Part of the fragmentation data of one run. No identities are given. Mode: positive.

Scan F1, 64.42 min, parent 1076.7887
moz:98.9840 i:306
moz:124.9995 i:1099
moz:184.0728 i:9999
moz:185.0766 i:1698
moz:186.0773 i:327

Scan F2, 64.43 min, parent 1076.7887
moz:359.3369 i:1544
moz:422.2708 i:1403
moz:426.2227 i:5476
moz:442.2382 i:3302
moz:444.2758 i:1812
moz:463.1743 i:1556
moz:473.2295 i:2190
moz:479.3643 i:1424
moz:551.3216 i:5696
moz:628.0991 i:1553
moz:732.9956 i:1783
moz:748.6066 i:4279
moz:765.6425 i:8265
moz:766.5742 i:8753
moz:794.5942 i:1924
moz:840.5347 i:1326
moz:856.6997 i:2608
moz:935.6504 i:2005
moz:1004.4551 i:2164
moz:1017.7104 i:2087
moz:1058.8766 i:9999
moz:1059.6429 i:2202

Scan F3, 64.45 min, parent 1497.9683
moz:598.5769 i:809
moz:599.4910 i:2041
moz:600.5963 i:3554
moz:601.5233 i:803
moz:623.5953 i:1907
moz:624.5779 i:2749
moz:625.6634 i:1658
moz:849.6013 i:829
moz:871.4777 i:2077
moz:872.4609 i:3901
moz:873.5333 i:9999
moz:874.4656 i:8041
moz:875.4850 i:3305
moz:876.5280 i:957
moz:897.4806 i:5043
moz:898.4806 i:8749
moz:899.4753 i:8280
moz:900.4974 i:5517
moz:901.6093 i:2394
moz:924.0054 i:1041
moz:925.5050 i:826
moz:1479.9534 i:1191

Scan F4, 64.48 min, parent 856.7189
moz:167.9791 i:418
moz:184.0728 i:9999

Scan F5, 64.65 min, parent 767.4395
moz:233.8618 i:1137
moz:297.2645 i:1441
moz:308.2089 i:807
moz:319.6870 i:743
moz:376.2520 i:863
moz:453.3751 i:991
moz:461.4301 i:846
moz:480.5533 i:863
moz:499.3943 i:823
moz:587.7189 i:2603
moz:625.6219 i:845
moz:626.6019 i:7194
moz:647.7811 i:6795
moz:662.3716 i:952
moz:669.6017 i:9999
moz:683.5511 i:846
moz:709.7231 i:1005
moz:730.3792 i:1295
moz:731.8754 i:701
moz:748.8423 i:773
moz:749.5538 i:2541
moz:750.6992 i:1342

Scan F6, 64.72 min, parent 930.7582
moz:381.2352 i:239
moz:597.4875 i:383
moz:628.5308 i:257
moz:745.7715 i:443
moz:811.5814 i:285
moz:815.2180 i:280
moz:842.0654 i:360
moz:846.6271 i:510
moz:850.7976 i:328
moz:853.8805 i:361
moz:867.9447 i:517
moz:870.5841 i:1244
moz:871.5972 i:544
moz:872.5878 i:401
moz:882.8779 i:339
moz:884.7445 i:368
moz:894.6731 i:323
moz:912.8611 i:1580
moz:913.5876 i:546
moz:914.4130 i:232
moz:921.4976 i:278
moz:930.7699 i:9999

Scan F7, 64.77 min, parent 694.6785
moz:156.1147 i:1506
moz:171.0790 i:2225
moz:194.9884 i:2270
moz:211.1152 i:2311
moz:229.2118 i:1676
moz:297.3596 i:2868
moz:385.2166 i:6835
moz:413.3210 i:1324
moz:427.4072 i:1391
moz:466.3076 i:1828
moz:552.2304 i:3857
moz:567.4196 i:1145
moz:570.6396 i:2239
moz:597.7526 i:1992
moz:618.6390 i:1911
moz:621.6579 i:2502
moz:622.6393 i:2993
moz:636.6590 i:5307
moz:650.7787 i:2070
moz:651.5440 i:1394
moz:676.5491 i:9999
moz:677.6490 i:8964

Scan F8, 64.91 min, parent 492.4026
moz:173.1260 i:1648
moz:350.2378 i:3212
moz:364.4335 i:9999
moz:392.4111 i:4238
moz:420.4443 i:5238
moz:474.4549 i:7757

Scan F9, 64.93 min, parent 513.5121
moz:123.0843 i:3468
moz:151.1089 i:1671
moz:155.0548 i:1368
moz:247.0966 i:4735
moz:272.2704 i:3218
moz:375.2755 i:1035
moz:385.3833 i:1012
moz:401.3495 i:3846
moz:423.3320 i:1440
moz:439.3526 i:4029
moz:441.1877 i:1363
moz:457.2046 i:1992
moz:495.0671 i:2761
moz:496.3184 i:9999
moz:501.1805 i:1056
moz:502.1897 i:2964

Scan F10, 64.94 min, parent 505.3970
moz:161.1053 i:569
moz:209.2174 i:962
moz:239.2944 i:730
moz:252.9734 i:9999
moz:284.3428 i:1459
moz:343.1723 i:1141
moz:393.3936 i:666
moz:415.3564 i:2142
moz:433.4431 i:2378
moz:446.2652 i:1735
moz:450.2140 i:1098
moz:459.7119 i:591
moz:475.0074 i:1349
moz:487.5176 i:4280

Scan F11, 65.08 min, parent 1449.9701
moz:574.6802 i:2308
moz:575.6000 i:1556
moz:578.6239 i:1337
moz:598.4277 i:1849
moz:599.6652 i:1615
moz:601.7704 i:1960
moz:822.4036 i:1457
moz:824.4369 i:2815
moz:825.5872 i:1509
moz:826.5245 i:2514
moz:849.5504 i:4216
moz:850.4978 i:3596
moz:851.5332 i:6000
moz:852.4882 i:9999
moz:853.2881 i:2044
moz:872.5363 i:5248
moz:873.5535 i:7670
moz:874.4629 i:5239
moz:875.6356 i:5605
moz:877.5405 i:2622
moz:900.8130 i:2739
moz:1308.7734 i:1542

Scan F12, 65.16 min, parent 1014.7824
moz:385.3783 i:325
moz:550.6436 i:361
moz:607.5455 i:398
moz:630.5646 i:9999
moz:635.6582 i:355
moz:996.1646 i:962
moz:997.0037 i:3696

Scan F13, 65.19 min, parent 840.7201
moz:208.0011 i:715
moz:297.3366 i:427
moz:395.4681 i:416
moz:527.3033 i:507
moz:553.5721 i:1588
moz:581.6088 i:644
moz:584.3455 i:392
moz:655.5884 i:9999
moz:660.6559 i:879
moz:677.7767 i:401
moz:678.7773 i:760
moz:699.5765 i:811
moz:742.6744 i:766
moz:752.7722 i:896
moz:753.5083 i:979
moz:763.5839 i:746
moz:777.7034 i:3000
moz:781.6755 i:2174
moz:793.7114 i:528
moz:795.7928 i:398
moz:822.8445 i:2423
moz:823.6205 i:394

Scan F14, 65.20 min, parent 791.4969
moz:241.1100 i:522
moz:262.3113 i:376
moz:264.3028 i:4338
moz:612.6990 i:9999
moz:613.3167 i:1798
moz:614.6750 i:2008
moz:630.8629 i:4231
moz:641.0021 i:381
moz:651.6261 i:3122
moz:652.7057 i:655
moz:695.6827 i:431
moz:707.3007 i:458
moz:735.8180 i:357
moz:749.2257 i:411
moz:762.6138 i:573
moz:763.5189 i:336
moz:774.6188 i:867
moz:775.4886 i:377

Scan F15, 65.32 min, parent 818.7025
moz:184.0728 i:9999
moz:818.6908 i:8207

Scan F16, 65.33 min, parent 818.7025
moz:297.2022 i:8516
moz:424.3325 i:4906
moz:425.4420 i:3586
moz:479.4355 i:5286
moz:519.1217 i:1909
moz:538.6366 i:4395
moz:562.7701 i:3248
moz:576.3801 i:1431
moz:593.2896 i:2143
moz:602.1540 i:1557
moz:606.4948 i:7498
moz:630.6667 i:6661
moz:649.2169 i:3263
moz:652.4720 i:9260
moz:695.6301 i:2790
moz:719.5332 i:5658
moz:746.8513 i:2249
moz:748.7548 i:9999
moz:762.7074 i:4002
moz:775.2394 i:3193
moz:790.9037 i:4263
moz:800.5955 i:6537

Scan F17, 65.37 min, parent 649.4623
moz:347.1980 i:370
moz:348.2466 i:753
moz:349.3012 i:380
moz:363.3569 i:317
moz:385.2570 i:624
moz:386.2426 i:1108
moz:387.2520 i:721
moz:441.3121 i:3304
moz:442.3201 i:9999
moz:443.3223 i:8727
moz:592.4823 i:1550
moz:593.4361 i:4396

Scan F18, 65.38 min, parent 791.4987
moz:294.2823 i:1469
moz:295.2615 i:3027
moz:323.2767 i:1537
moz:425.2831 i:1053
moz:463.2819 i:1492
moz:465.2130 i:1837
moz:481.4194 i:2559
moz:523.6879 i:1672
moz:535.5027 i:9999
moz:537.8482 i:2075
moz:605.1360 i:1840
moz:606.6251 i:3305
moz:635.6932 i:2083
moz:667.8020 i:1654
moz:695.2637 i:3054
moz:717.7235 i:3974
moz:719.6504 i:3929
moz:731.3555 i:1950
moz:748.8627 i:3344
moz:755.8605 i:2617
moz:772.7319 i:1647
moz:775.9796 i:1908

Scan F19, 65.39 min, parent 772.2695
moz:109.9739 i:353
moz:149.0444 i:4563
moz:167.0559 i:832
moz:184.0731 i:2452
moz:204.0348 i:359
moz:207.0298 i:491
moz:210.9488 i:395
moz:221.0837 i:9999
moz:225.0421 i:5092
moz:239.0945 i:3349
moz:281.0505 i:2568
moz:295.1026 i:2262
moz:299.0618 i:3466
moz:355.0679 i:953
moz:355.3161 i:424
moz:441.2924 i:889
moz:442.2923 i:695
moz:534.4314 i:379
moz:591.9447 i:377
moz:592.0070 i:326
moz:649.4520 i:536

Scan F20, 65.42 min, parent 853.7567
moz:95.0852 i:878
moz:120.9657 i:7118
moz:164.0079 i:9999
moz:184.0733 i:1754
moz:278.2841 i:1438
moz:280.2986 i:1584
moz:292.2992 i:9115
moz:293.3027 i:6450
moz:305.0207 i:745
moz:320.3290 i:1460
moz:321.3311 i:1249
moz:357.0710 i:785
moz:413.1290 i:1620
moz:547.7452 i:828
moz:601.2870 i:911
moz:645.4468 i:1305
moz:647.2527 i:1626
moz:673.6600 i:1321
moz:675.6844 i:1266
moz:690.6470 i:8593
moz:712.6281 i:8310
moz:810.6159 i:1362

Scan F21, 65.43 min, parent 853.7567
moz:257.0900 i:915
moz:547.7510 i:681
moz:579.7848 i:736
moz:580.6756 i:694
moz:601.5032 i:860
moz:647.5027 i:1907
moz:661.8027 i:2017
moz:672.4894 i:3039
moz:673.6553 i:9999
moz:674.2987 i:799
moz:675.4629 i:655
moz:690.8552 i:883
moz:691.8241 i:6749
moz:742.3645 i:709
moz:743.8788 i:757
moz:757.4521 i:715
moz:793.7915 i:746
moz:810.7452 i:1177
moz:811.9811 i:861
moz:835.8357 i:1655
moz:836.8889 i:967
moz:837.9121 i:721

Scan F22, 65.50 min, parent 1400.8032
moz:753.3538 i:1173
moz:754.3566 i:2003
moz:755.3541 i:9999

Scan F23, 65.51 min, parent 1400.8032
moz:753.3656 i:1896
moz:754.4323 i:3330
moz:755.3495 i:9999
moz:756.0536 i:419

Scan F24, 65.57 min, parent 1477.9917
moz:587.0929 i:2597
moz:600.6210 i:2234
moz:601.5989 i:2230
moz:603.4794 i:3020
moz:627.5948 i:2014
moz:648.5217 i:1863
moz:842.7035 i:2358
moz:850.6674 i:1799
moz:852.6991 i:2444
moz:874.5050 i:4038
moz:875.5612 i:9999
moz:876.6172 i:5478
moz:877.5837 i:2186
moz:878.6444 i:3291
moz:904.5269 i:1919
moz:927.0968 i:3132
moz:973.8107 i:1897
moz:1195.6558 i:2724
moz:1206.0785 i:1739
moz:1405.9385 i:2099
moz:1440.9076 i:2344
moz:1459.8309 i:2597

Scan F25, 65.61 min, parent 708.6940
moz:264.2678 i:676
moz:289.7944 i:339
moz:409.3298 i:754
moz:411.3448 i:532
moz:439.2089 i:401
moz:495.2640 i:5082
moz:521.0727 i:301
moz:551.3276 i:9999
moz:599.5954 i:306
moz:603.5325 i:446
moz:607.3893 i:5771
moz:663.4508 i:1546
moz:698.4925 i:312

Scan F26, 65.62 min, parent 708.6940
moz:398.6929 i:1880
moz:424.4578 i:1478
moz:479.6706 i:7208
moz:508.4980 i:4184
moz:520.3166 i:2179
moz:582.3314 i:829
moz:602.3823 i:4186
moz:610.5043 i:2543
moz:653.4863 i:8399
moz:673.6288 i:6154
moz:690.8868 i:9999
moz:691.5754 i:6372
moz:693.4395 i:8058

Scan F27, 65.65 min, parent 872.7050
moz:183.9871 i:9999
moz:340.1749 i:362
moz:504.4131 i:326
moz:576.5613 i:467
moz:577.4708 i:300
moz:589.9913 i:392
moz:590.7266 i:704
moz:598.5710 i:1203
moz:599.5643 i:613
moz:687.4310 i:363
moz:784.8391 i:427
moz:789.8323 i:422
moz:813.8547 i:302
moz:816.4708 i:537
moz:838.1315 i:635
moz:850.2883 i:352
moz:854.6973 i:2348
moz:855.3055 i:750

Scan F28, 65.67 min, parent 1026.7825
moz:971.5485 i:9999
moz:972.2865 i:314

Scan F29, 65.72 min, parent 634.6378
moz:252.2682 i:1010
moz:253.2715 i:1222
moz:254.2751 i:353
moz:264.2683 i:7240
moz:265.2716 i:9999
moz:266.2748 i:3457
moz:268.2997 i:504
moz:282.2788 i:1371
moz:283.2822 i:2023
moz:284.2851 i:748
moz:616.6326 i:518
moz:634.6456 i:310

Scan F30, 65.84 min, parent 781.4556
moz:315.3534 i:4571
moz:407.3929 i:1108
moz:441.2646 i:3738
moz:575.3828 i:1350
moz:582.0488 i:5045
moz:599.9186 i:3770
moz:613.6936 i:2412
moz:683.6055 i:3833
moz:709.7319 i:6472
moz:738.6356 i:6795
moz:763.5837 i:5361
moz:764.5464 i:9999

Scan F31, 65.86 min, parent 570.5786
moz:131.9379 i:3093
moz:138.1259 i:3275
moz:156.8268 i:3397
moz:165.1636 i:2494
moz:206.1513 i:8635
moz:239.2108 i:1701
moz:285.2899 i:2039
moz:305.9421 i:4843
moz:310.3729 i:2355
moz:322.3720 i:2556
moz:383.2793 i:6769
moz:403.6926 i:5211
moz:412.2541 i:4736
moz:417.4500 i:5196
moz:430.7790 i:3280
moz:431.3946 i:8814
moz:457.2828 i:2658
moz:463.4835 i:2680
moz:515.5150 i:3178
moz:533.5669 i:7690
moz:543.6605 i:3668
moz:554.5984 i:9999

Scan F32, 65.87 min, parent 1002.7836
moz:475.4485 i:9999
moz:478.4922 i:2104
moz:558.6796 i:5715
moz:561.1163 i:5636
moz:577.3351 i:2784
moz:585.3906 i:1283
moz:646.5101 i:4768
moz:728.7334 i:3415
moz:772.8234 i:7452
moz:801.6470 i:6415
moz:840.0048 i:5799
moz:914.0682 i:3655
moz:965.7246 i:7968

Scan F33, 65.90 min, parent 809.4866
moz:184.0816 i:2789
moz:233.9444 i:1539
moz:264.2809 i:1018
moz:350.2285 i:646
moz:353.3788 i:643
moz:411.2771 i:694
moz:445.7088 i:2689
moz:453.3765 i:3994
moz:516.2426 i:1234
moz:543.3821 i:2744
moz:629.7886 i:9999
moz:647.8237 i:1908
moz:668.7211 i:895
moz:697.5630 i:2590
moz:711.4448 i:4091
moz:721.4731 i:3842
moz:753.7094 i:2168
moz:782.2460 i:1074
moz:790.8223 i:2565
moz:791.8525 i:1153

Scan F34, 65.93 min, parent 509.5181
moz:151.0841 i:1333
moz:157.1651 i:871
moz:172.1253 i:1003
moz:178.1685 i:1171
moz:249.1894 i:533
moz:316.0232 i:2114
moz:401.4362 i:1095
moz:419.3983 i:2369
moz:435.5061 i:2197
moz:436.5306 i:1593
moz:437.4724 i:9999
moz:453.4106 i:3000
moz:454.6672 i:4091
moz:490.2009 i:1531
moz:500.1925 i:560

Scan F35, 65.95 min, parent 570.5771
moz:135.9810 i:1234
moz:185.1763 i:5970
moz:203.0371 i:4700
moz:205.9595 i:1374
moz:215.1503 i:2044
moz:219.2431 i:1633
moz:242.1889 i:1497
moz:291.2119 i:1572
moz:411.2581 i:6085
moz:423.4118 i:9999
moz:441.0095 i:5153
moz:462.3999 i:9099
moz:483.5048 i:3198
moz:510.5358 i:2419
moz:513.2639 i:3632
moz:521.5882 i:3932
moz:525.3684 i:1359
moz:534.5950 i:1830
moz:552.5666 i:3348
moz:553.4923 i:4404
moz:562.4299 i:7470

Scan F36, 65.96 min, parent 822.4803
moz:331.0806 i:4952
moz:350.4011 i:8227
moz:376.3315 i:9006
moz:450.1377 i:4169
moz:481.4355 i:7705
moz:487.4383 i:6135
moz:548.7146 i:3404
moz:660.7727 i:9286
moz:677.8651 i:9139
moz:738.6078 i:4555
moz:742.5750 i:4073
moz:804.5588 i:9999

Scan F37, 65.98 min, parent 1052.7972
moz:402.2302 i:332
moz:442.3740 i:331
moz:526.3661 i:912
moz:579.2915 i:579
moz:580.3165 i:1290
moz:748.7609 i:643
moz:766.6179 i:2527
moz:846.6272 i:361
moz:864.7399 i:342
moz:869.7471 i:1692
moz:901.9578 i:352
moz:991.8591 i:322
moz:992.7406 i:1625
moz:993.6627 i:9999
moz:994.8075 i:991
moz:1009.6704 i:422
moz:1023.3302 i:343
moz:1034.8898 i:1767
moz:1043.8242 i:684

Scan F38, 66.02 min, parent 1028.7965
moz:264.9771 i:1393
moz:401.2273 i:2536
moz:504.3678 i:2864
moz:563.4952 i:1343
moz:644.5757 i:1395
moz:746.5952 i:2830
moz:764.6093 i:5411
moz:813.8529 i:1696
moz:843.7789 i:1796
moz:844.7898 i:3353
moz:887.8937 i:1300
moz:968.0504 i:5424
moz:968.8293 i:9999
moz:969.7657 i:1425
moz:971.5292 i:1495
moz:972.6289 i:3291
moz:984.1462 i:1302
moz:993.1796 i:1820
moz:998.8027 i:3068
moz:1009.9553 i:1388
moz:1011.0009 i:3790
moz:1012.3018 i:1689

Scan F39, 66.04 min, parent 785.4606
moz:183.9718 i:5933
moz:343.0297 i:3192
moz:602.8300 i:8235
moz:657.9762 i:1361
moz:697.6555 i:3541
moz:722.4369 i:3277
moz:726.8254 i:9999
moz:741.6288 i:4047
moz:768.0410 i:6205

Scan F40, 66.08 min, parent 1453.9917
moz:322.1653 i:1123
moz:577.4945 i:3952
moz:581.6599 i:1636
moz:601.5497 i:1598
moz:602.6038 i:1273
moz:604.6521 i:5395
moz:697.7469 i:1073
moz:831.3878 i:3452
moz:849.4489 i:2025
moz:850.5564 i:7968
moz:851.6113 i:5454
moz:852.5264 i:1765
moz:856.4606 i:1406
moz:875.5597 i:4653
moz:876.6849 i:5434
moz:877.5726 i:2076
moz:878.2183 i:9999
moz:879.6648 i:8256
moz:880.6669 i:1758
moz:1187.0516 i:1778
moz:1365.5305 i:1562
moz:1417.3158 i:1246

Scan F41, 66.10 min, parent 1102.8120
moz:550.4475 i:2162
moz:568.3737 i:5843
moz:624.5727 i:1373
moz:627.6285 i:748
moz:758.7876 i:1458
moz:762.7828 i:1319
moz:772.7893 i:1628
moz:774.7462 i:5081
moz:793.0068 i:4424
moz:797.8940 i:1812
moz:919.7942 i:3735
moz:933.9561 i:1175
moz:1004.9797 i:1113
moz:1043.9373 i:4620
moz:1045.7587 i:2038
moz:1046.7008 i:6728
moz:1051.1738 i:604
moz:1059.0732 i:1333
moz:1059.9467 i:1878
moz:1085.0171 i:9999

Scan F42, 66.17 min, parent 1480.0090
moz:577.6366 i:726
moz:600.7147 i:1232
moz:601.5989 i:2746
moz:602.6134 i:5131
moz:603.5787 i:3213
moz:604.6517 i:3938
moz:605.8495 i:1492
moz:628.4866 i:704
moz:849.5519 i:807
moz:857.8221 i:759
moz:873.5830 i:1484
moz:875.5190 i:3044
moz:876.5759 i:8979
moz:877.6005 i:9999
moz:878.6113 i:4711
moz:879.5819 i:3703
moz:880.7026 i:1958
moz:901.4486 i:994
moz:903.1914 i:2180
moz:904.5981 i:1528
moz:905.6213 i:1286
moz:1117.8090 i:763

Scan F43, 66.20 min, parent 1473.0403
moz:99.0519 i:377
moz:162.8339 i:444
moz:185.1957 i:493
moz:194.2108 i:378
moz:256.9577 i:1034
moz:265.1990 i:428
moz:274.9682 i:9999
moz:278.9415 i:1018
moz:313.0683 i:414
moz:549.4847 i:415
moz:551.7842 i:331
moz:597.4807 i:470
moz:601.5291 i:521
moz:602.5157 i:511
moz:822.8069 i:421
moz:900.4675 i:515
moz:1048.2522 i:448
moz:1194.4263 i:389
moz:1298.2429 i:1359
moz:1403.3448 i:546
moz:1441.3179 i:388

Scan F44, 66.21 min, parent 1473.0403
moz:575.7210 i:2046
moz:601.5983 i:1926
moz:849.5009 i:4504
moz:850.5148 i:3869
moz:851.5311 i:1889
moz:852.6178 i:1804
moz:853.5675 i:2871
moz:854.6516 i:1858
moz:869.5381 i:2065
moz:871.5548 i:5800
moz:872.5599 i:3525
moz:873.5023 i:6098
moz:874.6251 i:7621
moz:875.4701 i:3840
moz:876.5558 i:3152
moz:879.4938 i:2104
moz:896.7297 i:1588
moz:897.5596 i:9999
moz:898.5699 i:7250
moz:899.4191 i:2472
moz:923.5682 i:2256
moz:924.6567 i:1664

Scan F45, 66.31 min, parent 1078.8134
moz:330.2765 i:4158
moz:476.0365 i:1910
moz:480.1422 i:2252
moz:643.1311 i:741
moz:718.7280 i:2742
moz:792.5615 i:1654
moz:810.7114 i:2483
moz:820.5441 i:5237
moz:894.5596 i:4952
moz:932.8840 i:2167
moz:949.2064 i:2181
moz:991.0199 i:5266
moz:1015.2233 i:642
moz:1019.6572 i:1468
moz:1021.1379 i:1458
moz:1032.9540 i:1376
moz:1060.0911 i:7154
moz:1061.0469 i:9999
moz:1063.5115 i:4957

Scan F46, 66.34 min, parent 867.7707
moz:184.0300 i:982
moz:566.7340 i:798
moz:583.5669 i:1123
moz:584.2324 i:1172
moz:625.4296 i:879
moz:676.3438 i:1276
moz:677.2379 i:1475
moz:682.5702 i:1092
moz:686.6678 i:1120
moz:687.8635 i:9999
moz:689.8770 i:1644
moz:705.7811 i:8563
moz:726.7357 i:1238
moz:770.8766 i:877
moz:804.5844 i:1652
moz:808.6218 i:1982
moz:809.6825 i:2919
moz:823.1450 i:1049
moz:831.9246 i:1148
moz:849.7946 i:2786
moz:850.7344 i:4092
moz:851.9971 i:1186

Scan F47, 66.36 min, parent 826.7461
moz:285.3367 i:1693
moz:452.4142 i:4333
moz:492.2628 i:1814
moz:543.2976 i:4050
moz:544.7037 i:1781
moz:546.4426 i:2091
moz:562.3513 i:2205
moz:575.8226 i:3561
moz:582.1818 i:2273
moz:604.5991 i:2189
moz:615.6207 i:2193
moz:619.8225 i:2665
moz:646.8260 i:2017
moz:709.5396 i:2181
moz:740.6355 i:2870
moz:766.5833 i:3715
moz:770.1908 i:2635
moz:770.8883 i:1803
moz:773.2228 i:2917
moz:790.8767 i:2948
moz:808.6478 i:9999
moz:810.8690 i:2980

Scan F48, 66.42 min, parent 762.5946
moz:183.9810 i:9999
moz:184.9947 i:806
moz:186.0168 i:337
moz:552.0982 i:321
moz:743.8845 i:399

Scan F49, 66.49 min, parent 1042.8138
moz:385.3759 i:1130
moz:477.5373 i:303
moz:578.6554 i:513
moz:635.7258 i:1809
moz:637.8668 i:606
moz:658.6418 i:9999
moz:738.8689 i:313
moz:774.9470 i:630
moz:918.8484 i:930
moz:956.9854 i:385
moz:985.2860 i:714
moz:986.9127 i:618
moz:997.9639 i:395
moz:1006.8940 i:370
moz:1024.8359 i:3398
moz:1025.5475 i:449

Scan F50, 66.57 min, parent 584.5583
moz:170.1819 i:536
moz:175.0570 i:470
moz:180.0626 i:428
moz:207.1606 i:407
moz:219.2654 i:460
moz:279.2196 i:465
moz:283.0774 i:759
moz:311.3509 i:2636
moz:353.1914 i:622
moz:392.3718 i:368
moz:395.4539 i:364
moz:409.4086 i:971
moz:425.3786 i:371
moz:455.5143 i:524
moz:456.4613 i:442
moz:530.5960 i:705
moz:542.3049 i:600
moz:548.5837 i:587
moz:566.5433 i:2492
moz:567.4724 i:2773
moz:568.4962 i:6132
moz:584.5668 i:9999

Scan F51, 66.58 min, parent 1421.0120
moz:597.4512 i:3633
moz:770.0042 i:5306
moz:818.6086 i:4427
moz:853.7562 i:8975
moz:952.9441 i:5721
moz:1246.2795 i:3594
moz:1264.1603 i:5423
moz:1266.9941 i:9443
moz:1307.1997 i:9999
moz:1402.3945 i:4524

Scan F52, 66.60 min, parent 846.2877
moz:147.0652 i:425
moz:149.0446 i:5735
moz:167.0549 i:1003
moz:184.0729 i:7064
moz:185.0759 i:310
moz:207.0306 i:641
moz:209.0114 i:602
moz:221.0838 i:9999
moz:225.0425 i:8013
moz:227.0197 i:389
moz:239.0944 i:3956
moz:281.0502 i:3260
moz:285.0105 i:328
moz:295.1023 i:2522
moz:299.0611 i:3689
moz:313.1128 i:466
moz:355.0682 i:1091
moz:369.1197 i:572
moz:423.3091 i:596
moz:773.6501 i:307

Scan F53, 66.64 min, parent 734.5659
moz:183.9896 i:9999
moz:184.9861 i:810
moz:479.4989 i:373

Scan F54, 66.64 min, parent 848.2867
moz:149.0445 i:7421
moz:150.0434 i:1037
moz:151.0413 i:616
moz:167.0549 i:698
moz:184.0723 i:2276
moz:209.0105 i:828
moz:221.0836 i:9999
moz:222.0837 i:2369
moz:223.0797 i:1827
moz:225.0422 i:7924
moz:226.0417 i:1514
moz:227.0387 i:1404
moz:239.0941 i:3745
moz:240.0940 i:784
moz:281.0511 i:2961
moz:282.0492 i:645
moz:283.0457 i:558
moz:295.1017 i:2217
moz:296.1010 i:702
moz:297.0992 i:671
moz:299.0606 i:3081
moz:301.0578 i:1064

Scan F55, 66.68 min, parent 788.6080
moz:183.9817 i:9999
moz:392.3466 i:878
moz:397.4090 i:474
moz:603.6819 i:607
moz:752.7654 i:306
moz:770.6537 i:672

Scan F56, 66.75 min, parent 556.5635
moz:152.1907 i:382
moz:169.1775 i:419
moz:226.2403 i:529
moz:291.7477 i:489
moz:332.2841 i:407
moz:344.2892 i:789
moz:367.3082 i:470
moz:371.1776 i:1333
moz:387.4066 i:384
moz:416.3802 i:477
moz:428.5056 i:431
moz:442.3357 i:716
moz:444.0575 i:513
moz:493.5358 i:735
moz:494.1690 i:516
moz:498.5871 i:686
moz:511.4474 i:2230
moz:524.6391 i:503
moz:538.4808 i:5859
moz:539.3867 i:9999
moz:547.4826 i:1086
moz:556.5597 i:5292

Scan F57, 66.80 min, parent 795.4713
moz:175.1301 i:373
moz:181.9921 i:1044
moz:227.2390 i:520
moz:265.1240 i:1825
moz:315.3504 i:633
moz:365.0544 i:331
moz:553.5656 i:842
moz:614.9607 i:3954
moz:615.7887 i:9999
moz:617.8058 i:1864
moz:633.9241 i:4728
moz:697.6263 i:911
moz:764.7971 i:1990
moz:767.9729 i:923

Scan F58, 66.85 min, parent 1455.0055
moz:575.4023 i:1947
moz:576.4995 i:3457
moz:577.7888 i:2873
moz:602.1073 i:2167
moz:603.8085 i:1455
moz:604.7131 i:2224
moz:606.8699 i:4323
moz:832.5817 i:1625
moz:849.6378 i:3095
moz:850.5812 i:6611
moz:851.5083 i:7167
moz:852.4701 i:9999
moz:853.4774 i:5932
moz:855.5148 i:3110
moz:859.4974 i:2033
moz:876.5948 i:3108
moz:878.4994 i:5097
moz:879.4548 i:6415
moz:880.5156 i:5248
moz:881.4148 i:7641
moz:1437.1501 i:2737
moz:1439.1180 i:1994

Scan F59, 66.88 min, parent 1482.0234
moz:601.5085 i:1528
moz:602.6534 i:1891
moz:603.5454 i:2132
moz:604.6085 i:4108
moz:605.6416 i:2646
moz:606.6028 i:1317
moz:607.3994 i:460
moz:851.6425 i:514
moz:853.5204 i:466
moz:858.5260 i:561
moz:860.5958 i:712
moz:861.4863 i:594
moz:875.4506 i:2173
moz:876.6041 i:6288
moz:877.5875 i:6010
moz:878.5350 i:9999
moz:879.5862 i:7255
moz:880.5886 i:7123
moz:881.6183 i:2280
moz:906.7046 i:489
moz:1423.1580 i:455
moz:1463.5516 i:1246

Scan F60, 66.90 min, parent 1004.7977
moz:346.2252 i:1056
moz:431.4442 i:1129
moz:478.2395 i:2627
moz:494.3269 i:1598
moz:560.6036 i:1105
moz:610.6172 i:3317
moz:618.6805 i:3139
moz:630.3845 i:1098
moz:737.6173 i:1965
moz:748.6360 i:3741
moz:749.4012 i:2638
moz:750.3160 i:1922
moz:766.9733 i:2326
moz:794.4622 i:1311
moz:822.1917 i:1522
moz:830.7848 i:1226
moz:839.8035 i:2272
moz:881.8413 i:1060
moz:893.5640 i:3177
moz:949.3135 i:1309
moz:962.1443 i:1151
moz:987.1794 i:9999

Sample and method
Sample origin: Mus musculus
Instrument: LTQ Orbitrap Velos
Preparation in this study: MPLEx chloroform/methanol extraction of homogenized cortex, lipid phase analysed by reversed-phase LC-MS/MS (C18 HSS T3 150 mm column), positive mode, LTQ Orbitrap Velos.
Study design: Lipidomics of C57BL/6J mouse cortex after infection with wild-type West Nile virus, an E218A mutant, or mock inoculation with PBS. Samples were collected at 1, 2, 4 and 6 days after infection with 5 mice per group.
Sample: extract: MPLEx chloroform/methanol, lipid phase; material: brain cortex; treatment: mock (PBS); method: LC-MS/MS lipidomics, positive mode, C18 150 mm; time: 1 days; strain: C57BL/6J
Project: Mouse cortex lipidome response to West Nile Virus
